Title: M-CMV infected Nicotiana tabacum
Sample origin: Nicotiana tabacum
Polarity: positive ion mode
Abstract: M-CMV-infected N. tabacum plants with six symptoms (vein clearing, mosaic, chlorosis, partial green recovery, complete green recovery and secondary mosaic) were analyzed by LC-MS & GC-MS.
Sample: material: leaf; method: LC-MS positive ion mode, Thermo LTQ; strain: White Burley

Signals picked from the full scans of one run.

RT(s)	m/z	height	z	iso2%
352	469.6	1.6e4	-	-
352	388.2	1.2e4	-	-
352	839.7	4.1e4	-	-
352	923.8	2.3e4	1	-
353	943.9	3.0e4	-	-
353	322.5	2.8e4	-	-
353	621.8	1.4e4	-	-
353	608.4	1.1e4	-	-
353	775.8	5.9e4	1	-
353	323.5	1.5e4	-	-
353	951.9	1.5e4	1	-
353	367.5	1.3e4	-	-
353	740.6	1.1e4	-	-
353	999.6	1.0e4	-	-
354	808.7	4.9e4	-	-
354	159.0	3.7e4	-	-
354	862.8	2.0e4	-	-
354	641.9	1.9e4	-	-
354	901.7	1.9e4	-	-
354	122.9	1.7e4	-	-
354	934.5	1.6e4	-	-
354	869.2	1.1e4	-	-
354	191.2	1.0e4	-	-
354	165.1	1.7e4	-	-
354	844.0	1.0e4	-	-
354	472.7	1.0e4	-	-
355	871.2	4.3e4	-	-
355	431.5	4.0e4	-	-
355	892.7	1.5e4	-	-
355	919.7	1.4e4	-	-
355	920.4	1.4e4	-	-
355	869.9	1.4e4	-	-
355	921.8	1.1e4	-	-
355	448.5	1.1e4	-	-
355	878.5	1.0e4	-	-
355	849.6	2.8e4	1	-
355	742.7	1.6e4	-	-
355	610.1	1.6e4	-	-
355	884.3	1.4e4	1	-
355	846.0	1.1e4	-	-
